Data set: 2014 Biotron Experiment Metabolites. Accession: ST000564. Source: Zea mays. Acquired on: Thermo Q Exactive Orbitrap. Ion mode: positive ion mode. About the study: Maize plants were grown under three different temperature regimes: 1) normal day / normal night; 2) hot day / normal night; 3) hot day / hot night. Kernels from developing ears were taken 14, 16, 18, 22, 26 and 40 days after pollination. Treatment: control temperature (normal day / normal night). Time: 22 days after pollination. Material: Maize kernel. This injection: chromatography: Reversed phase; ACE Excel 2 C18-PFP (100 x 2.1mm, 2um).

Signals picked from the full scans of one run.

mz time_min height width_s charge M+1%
154.5043 1.13 2.1e5 6 2 20
293.0088 1.13 1.8e5 6 - -
228.9827 1.13 1.6e5 6 - -
117.0125 1.13 1.4e5 8 - -
197.0482 1.13 1.2e5 12 - -
127.0503 1.13 8.7e4 56 - -
172.0970 1.13 8.2e4 10 - -
218.9814 1.13 1.4e6 9 1 5
140.0052 1.13 4.6e5 6 - -
137.0238 1.13 2.5e5 8 - -
214.0025 1.13 2.3e5 9 - -
176.0921 1.13 2.1e5 7 - -
125.0238 1.13 2.1e5 122 - -
256.0814 1.13 1.7e5 9 - -
204.9927 1.13 1.4e5 9 - -
312.9672 1.13 1.3e5 6 - -
248.9886 1.13 9.0e4 6 - -
229.9748 1.14 5.0e5 9 1 13
234.9538 1.14 3.8e5 8 - -
221.0133 1.14 1.8e5 5 - -
324.0592 1.14 1.6e5 9 - -
324.0706 1.14 1.6e5 8 - -
89.0241 1.14 1.4e5 7 - -
126.0175 1.14 1.2e5 8 - -
176.9977 1.14 1.1e5 8 - -
178.9933 1.14 7.9e5 7 - -
184.9775 1.14 2.5e5 8 - -
107.5054 1.14 1.6e5 8 - -
206.9590 1.14 1.5e5 8 - -
118.0528 1.14 1.1e5 10 - -
256.9773 1.14 1.0e5 7 - -
130.9999 1.15 2.5e5 5 - -
114.0081 1.15 1.4e5 9 - -
141.0661 1.15 9.3e4 10 - -
270.9528 1.16 1.0e5 9 - -
183.0054 1.17 1.4e5 6 - -
232.9774 1.17 8.7e4 9 - -
155.9938 1.17 1.0e5 11 - -
119.0839 1.17 9.7e4 9 - -
130.9822 1.18 7.0e5 9 - -
153.9983 1.18 4.9e5 9 - -
175.0241 1.18 1.2e5 8 - -
132.9778 1.18 8.3e4 8 - -
158.9772 1.18 3.4e5 10 - -
131.1184 1.18 3.1e5 9 - -
279.0548 1.18 1.5e5 6 - -
181.9929 1.18 1.0e5 11 - -
240.9633 1.18 7.7e4 12 - -
127.0757 1.19 1.5e5 9 - -
145.5132 1.19 1.3e5 6 - -
214.9668 1.19 8.2e4 10 - -
210.0609 1.20 2.2e5 9 - -
105.0041 1.20 1.7e5 8 - -
215.0165 1.20 3.7e5 9 - -
200.0250 1.20 1.0e5 10 - -
101.0352 1.20 8.9e4 92 - -
175.0077 1.21 5.7e5 7 2 11
428.0364 1.21 5.3e5 10 1 11
254.0086 1.21 1.1e5 10 - -
271.9854 1.21 8.6e4 10 - -
349.0083 1.21 8.1e4 7 - -
135.0130 1.21 9.9e4 9 - -
129.0185 1.22 2.0e5 10 - -
189.0507 1.22 1.5e5 10 - -
128.5104 1.23 1.6e5 9 - -
141.0186 1.23 1.1e6 10 1 6
194.0662 1.23 4.5e5 9 - -
260.9920 1.23 3.0e5 9 - -
95.0135 1.23 1.4e5 9 - -
590.0909 1.23 1.2e5 9 - -
149.0237 1.24 3.2e5 10 - -
138.0173 1.24 1.9e5 9 - -
239.0143 1.24 1.7e5 9 - -
321.1160 1.24 1.5e5 10 - -
238.9667 1.24 8.1e4 9 - -
126.0079 1.24 2.3e5 9 - -
349.1103 1.24 1.7e5 11 - -
221.0034 1.24 1.3e5 9 - -
166.0264 1.24 9.0e4 10 - -
276.9639 1.24 8.3e4 9 - -
113.0239 1.25 6.1e5 217 1 6
146.5209 1.25 4.0e5 9 - -
196.0132 1.25 2.2e5 8 2 15
247.0787 1.25 1.0e5 9 - -
154.5183 1.25 8.8e4 10 - -
126.0553 1.26 1.6e5 5 - -
345.0760 1.27 1.3e5 7 - -
224.0953 1.27 9.6e4 12 - -
127.0757 1.28 1.6e5 4 - -
211.1053 1.29 9.3e4 5 - -
129.0549 1.29 3.1e5 3 - -
115.0291 1.30 1.5e5 7 - -
143.0705 1.30 9.2e4 2 - -
135.0031 1.30 1.1e5 7 - -
153.0135 1.30 8.4e4 6 - -
174.9917 1.31 1.6e5 8 - -
103.5211 1.31 1.5e5 7 - -
193.0021 1.32 8.3e4 7 - -
126.0553 1.33 1.6e5 43 - -
347.0253 1.33 2.1e5 15 - -
325.0434 1.35 7.4e5 15 1 9
81.5213 1.35 1.8e5 16 - -
130.0867 1.35 4.3e5 12 - -
99.0560 1.36 5.7e5 334 - -
129.0549 1.36 2.9e5 4 - -
219.0974 1.37 1.9e5 10 - -
127.0756 1.39 1.4e5 4 - -
148.0429 1.39 1.3e5 7 - -
100.0335 1.39 1.2e5 28 - -
492.1933 1.41 5.8e5 7 1 18
265.0459 1.41 3.3e5 6 2 23
249.0713 1.41 1.0e5 7 - -
295.1023 1.41 9.2e4 7 - -
559.1196 1.41 8.8e4 6 - -
266.0461 1.41 9.9e4 6 - -
494.1390 1.41 8.7e4 4 - -
189.1233 1.42 8.9e5 7 1 8
143.0706 1.42 1.0e5 184 - -
158.0126 1.44 8.0e4 7 - -
200.9723 1.44 5.1e5 62 - -
158.9770 1.44 4.1e5 8 - -
177.9561 1.44 3.4e5 9 - -
149.9614 1.44 2.6e5 6 - -
181.9928 1.44 1.9e5 7 - -
162.9915 1.44 1.6e5 9 - -
149.0028 1.44 1.1e5 7 - -
116.9863 1.44 9.5e4 7 - -
214.9881 1.44 7.9e4 7 - -
141.0142 1.45 2.8e5 7 - -
167.9716 1.45 1.5e5 7 - -
160.9727 1.45 9.8e4 294 - -
121.0081 1.45 8.2e4 7 - -
81.5212 1.45 1.9e5 4 - -
79.5204 1.45 1.3e5 37 - -
144.9809 1.45 9.3e4 6 - -
191.9717 1.45 9.1e4 4 - -
150.9691 1.45 8.0e4 7 - -
155.9744 1.46 2.1e5 7 - -
164.0299 1.46 1.7e5 7 - -
173.9849 1.46 1.1e5 7 - -
139.0184 1.46 1.0e5 7 - -
172.9772 1.47 4.5e5 8 - -
169.0087 1.47 8.9e4 7 - -
172.0187 1.47 1.1e5 8 - -
129.0549 1.48 2.5e5 3 - -
70.0134 1.48 3.2e5 24 - -
151.0581 1.50 2.0e5 6 - -
100.0334 1.50 1.4e5 6 - -
194.0222 1.50 1.3e5 6 - -
112.0509 1.50 8.8e4 4 - -
127.0755 1.50 1.3e5 2 - -
104.0534 1.51 1.4e6 6 1 5
335.0952 1.51 3.1e5 6 1 16
234.0108 1.51 1.2e5 6 - -
113.0351 1.51 1.0e6 8 1 4
124.0397 1.51 7.6e5 7 - -
172.0405 1.51 4.4e5 7 - -
129.0550 1.52 2.6e5 111 - -
70.0133 1.54 3.2e5 2 - -
81.5212 1.54 1.9e5 9 - -
177.9799 1.56 1.6e5 166 - -
255.0977 1.56 1.2e5 8 - -
157.0500 1.60 8.8e4 7 - -
70.0134 1.60 2.9e5 10 - -
157.9931 1.60 1.5e5 76 - -
127.0757 1.60 1.4e5 7 - -
175.0423 1.60 9.2e4 10 - -
158.0439 1.61 2.3e5 10 - -
196.5471 1.61 1.0e5 15 - -
129.0526 1.62 1.0e5 11 - -
137.0593 1.63 2.3e5 8 - -
162.0076 1.63 4.9e5 287 - -
81.5212 1.63 1.4e5 1 - -
111.0398 1.63 1.0e5 23 - -
206.0660 1.64 1.6e5 8 - -
325.0879 1.64 1.6e5 6 - -
251.0700 1.64 8.9e4 8 - -
190.0128 1.64 4.5e5 10 - -
153.0545 1.64 1.1e5 8 - -
291.1175 1.64 1.1e5 7 - -
185.0386 1.65 9.4e4 9 - -
150.0775 1.65 5.0e5 7 - -
310.0873 1.67 4.3e5 10 1 12
330.1398 1.67 8.8e4 15 - -
352.0553 1.67 7.8e4 10 - -
346.0385 1.68 1.2e5 10 - -
158.9724 1.68 8.8e4 295 - -
330.0732 1.68 4.1e5 10 1 12
173.5229 1.68 2.8e5 10 - -
81.5213 1.68 2.0e5 4 - -
184.0581 1.68 9.1e4 8 - -
179.0488 1.68 8.5e4 10 - -
162.0761 1.69 3.4e5 9 - -
182.5281 1.69 2.1e5 9 - -
118.9636 1.69 8.8e4 3 - -
307.0834 1.71 8.0e4 10 - -
100.0334 1.72 1.5e5 27 - -
88.5256 1.72 1.3e5 37 - -
112.0511 1.72 1.2e5 49 - -
127.0756 1.74 1.4e5 7 - -
